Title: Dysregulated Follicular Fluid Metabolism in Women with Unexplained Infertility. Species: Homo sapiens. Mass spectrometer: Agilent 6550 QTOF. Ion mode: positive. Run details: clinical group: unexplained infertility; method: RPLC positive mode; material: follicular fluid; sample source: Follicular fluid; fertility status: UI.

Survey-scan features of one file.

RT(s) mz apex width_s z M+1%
350 302.2310 6.7e4 15 1 17
350 122.0960 4.7e4 22 - -
350 179.1419 2.1e4 22 - -
350 347.2191 2.0e4 69 1 26
350 391.2276 1.6e4 19 - -
350 369.2463 1.4e4 15 - -
353 158.1533 5.3e5 18 1 10
353 294.1587 1.1e5 14 1 17
353 430.2416 3.1e4 14 1 25
353 613.3475 2.0e4 26 1 34
358 376.2596 1.1e7 29 1 33
358 751.5094 8.5e5 19 1 47
358 393.2846 8.4e5 25 1 22
358 398.2397 4.7e5 29 1 21
358 773.4905 2.1e5 19 1 44
358 407.2997 1.7e5 25 1 22
358 415.2514 5.9e4 12 - -
358 768.5339 4.0e4 19 1 43
358 292.1999 3.8e4 25 1 21
358 437.2329 3.4e4 12 - -
358 582.8556 1.9e4 19 2 64
358 395.2310 1.4e4 22 2 49
361 421.3157 4.4e6 29 1 24
361 367.2668 2.8e4 15 1 21
361 389.2483 1.6e4 15 - -
365 435.3301 5.7e4 32 1 26
365 367.2303 1.5e4 18 - -
368 279.0921 2.4e5 21 1 17
368 475.3226 1.2e5 15 - -
368 273.1829 1.4e4 24 1 21
372 316.2469 2.4e6 24 1 17
372 453.3410 1.8e5 14 1 24
372 599.3861 3.0e4 17 1 33
372 498.3976 1.8e4 14 1 33
372 300.1974 1.4e4 21 2 32
376 459.2773 6.6e4 13 - -
376 481.2587 3.1e4 10 - -
376 410.2176 2.9e4 24 1 24
379 331.2254 3.2e6 27 1 20
379 313.2144 6.4e4 34 - -
379 353.2065 5.4e4 27 1 22
379 471.3045 1.9e4 24 - -
379 295.2032 1.8e4 31 - -
379 661.4421 1.8e4 21 1 50
379 411.2539 1.7e4 21 - -
379 448.2302 1.4e4 44 1 35
382 333.2380 1.6e5 27 1 17
382 433.2414 2.8e4 47 - -
382 428.2823 1.7e4 17 1 27
386 289.2154 7.5e4 27 1 19
389 460.2675 9.4e5 27 1 28
389 342.2621 1.8e5 30 1 18
389 274.2725 1.5e5 30 1 16
389 118.0856 4.8e4 145 - -
389 392.2520 3.1e4 30 - -
389 437.1903 2.8e4 33 1 26
389 207.1730 2.7e4 30 1 18
389 486.2631 1.8e4 27 1 30
392 415.2097 4.2e5 27 1 25
392 119.0850 1.1e5 33 1 11
392 503.3031 5.1e4 13 - -
392 235.1677 5.1e4 33 1 20
392 520.3295 4.0e4 13 1 29
392 446.2509 3.9e4 27 1 26
392 326.0835 2.3e4 24 1 18
392 330.2615 2.2e4 30 - -
392 525.2845 2.1e4 13 - -
396 566.4242 5.1e4 14 1 30
396 588.4057 2.9e4 14 - -
396 399.3227 2.5e4 27 1 30
396 472.3087 1.7e4 14 - -
396 201.0532 1.6e4 34 1 13
399 286.1425 4.4e5 30 1 15
399 432.2398 1.2e5 47 - -
399 360.3079 1.1e5 26 1 19
399 387.1893 9.6e4 26 1 20
402 329.2093 7.6e4 26 1 23
402 337.2320 4.7e4 30 - -
402 249.1835 3.6e4 32 1 19
406 564.3550 3.2e4 13 - -
406 547.3288 2.9e4 13 - -
406 569.3109 1.5e4 13 - -
406 370.1985 1.4e4 29 1 29
409 191.1784 1.0e5 47 1 15
409 135.1160 5.6e4 47 1 12
409 209.1888 1.9e4 47 1 18
409 121.1006 1.4e4 47 - -
412 376.3019 1.7e5 27 1 18
412 390.3186 1.9e4 31 1 25
412 362.3023 1.5e4 31 - -
415 404.3350 3.4e5 31 1 21
415 299.2352 9.0e4 36 1 21
415 341.2663 4.9e4 31 - -
415 151.0959 3.2e4 33 1 7
415 253.2139 2.0e4 39 1 18
418 317.2448 5.0e5 42 1 18
418 381.2593 3.4e5 27 1 20
418 288.2880 5.0e4 43 1 18
418 281.2246 2.9e4 40 1 21
418 608.3810 2.4e4 12 - -
421 315.2311 8.1e6 64 1 24
421 368.2773 1.0e5 39 1 22
421 297.2199 1.0e5 50 1 22
421 337.2121 1.0e5 36 1 22
421 629.4525 5.5e4 29 1 40
421 109.0643 3.6e4 71 1 10
421 128.0613 2.0e4 108 - -
424 344.2777 2.2e5 38 1 19
424 115.0537 2.7e4 141 1 16
433 301.1399 8.1e5 34 1 16
433 420.3281 1.9e4 29 - -
435 149.0228 1.7e6 40 1 7
435 279.1580 6.1e5 40 1 16
435 609.2780 3.0e5 31 1 31
435 205.0850 2.9e5 40 1 12
435 121.0280 1.6e5 40 1 8
435 579.2895 1.2e5 29 1 32
435 163.0377 5.1e4 37 1 9
435 425.2838 2.5e4 29 1 25
435 448.3588 2.4e4 22 - -
435 153.0542 2.4e4 37 1 10
435 139.0383 1.4e4 40 1 11
438 324.2155 4.9e5 45 1 18
438 412.2827 3.2e4 17 - -
453 414.2998 2.0e4 30 - -
453 512.3310 2.0e4 35 1 28
453 471.3047 1.9e4 37 1 42
455 478.3862 1.1e5 41 1 29
455 345.2399 1.7e4 38 1 29
460 415.3182 9.8e4 78 1 26
460 455.3102 5.7e4 42 1 29
460 257.1882 2.0e4 35 1 21
463 370.2935 3.4e5 42 1 20
463 394.2920 2.2e4 45 - -
466 255.0822 3.0e4 47 1 22
466 432.3148 1.4e4 81 - -
470 360.2881 1.0e5 104 1 24
470 302.3035 2.0e4 44 1 21
470 447.3073 2.0e4 34 1 33
473 476.3700 1.6e4 63 1 37
480 445.2924 3.2e4 40 1 29
480 255.2091 2.1e4 98 1 23
480 395.2924 2.0e4 44 - -
480 295.2252 1.7e4 38 1 20
483 271.2042 9.3e4 41 1 20
483 279.2297 2.3e4 44 1 20
483 269.1882 1.7e4 41 1 25
483 357.2761 1.6e4 27 - -
487 277.2146 1.4e4 41 1 21
490 396.3081 5.8e4 39 - -
490 303.2301 1.5e4 68 1 21
493 468.3062 2.2e5 36 1 22
493 462.3907 3.6e4 33 1 29
493 490.2874 1.6e4 33 1 27
497 399.3240 1.1e5 36 1 27
497 397.3083 7.4e4 32 - -
497 437.2997 3.2e4 30 1 31
497 253.1935 2.6e4 36 1 23
497 429.2609 2.0e4 29 1 30
497 381.3125 1.6e4 40 1 32
500 372.3086 9.2e4 32 1 22
500 460.3755 4.5e4 30 1 32
500 429.2972 3.0e4 60 1 28
500 439.3156 2.8e4 30 1 35
500 411.2865 1.5e4 30 - -
504 413.3026 1.0e5 33 1 30
504 458.3591 2.5e4 36 1 34
504 512.3310 1.6e4 29 - -
507 443.2767 7.2e4 23 1 29
507 431.3127 4.4e4 67 - -
507 516.3031 4.2e4 23 1 25
507 383.3280 2.0e4 43 1 34
507 504.4376 1.9e4 20 1 36
507 488.3367 1.7e4 23 1 44
507 417.3325 1.6e4 47 1 32
510 494.3224 7.6e5 23 1 23
510 398.3238 1.3e5 23 - -
510 478.2901 4.4e4 23 1 28
510 260.2353 1.8e4 38 1 25
510 442.3495 1.7e4 23 1 41
510 504.3035 1.5e4 23 1 29
513 542.3200 3.3e5 20 1 26
513 482.3219 2.6e5 23 1 23
513 502.2909 2.9e4 28 1 28
513 441.3235 1.7e4 31 - -
516 520.3381 7.0e6 25 1 29
516 566.3179 5.0e4 21 1 32
516 228.2308 2.8e4 29 1 15
516 486.3741 1.8e4 28 1 33
520 544.3373 1.8e6 26 1 29
520 502.3242 3.8e4 29 1 26
520 989.6503 2.5e4 23 1 55
520 508.3352 2.5e4 34 1 28
520 454.2901 2.2e4 29 - -
520 502.3690 2.2e4 26 1 24
520 485.3439 2.0e4 26 - -
523 568.3368 2.7e5 34 1 29
523 184.0723 1.2e5 52 1 6
523 530.3995 1.9e4 29 1 28
523 977.6506 1.4e4 18 1 45
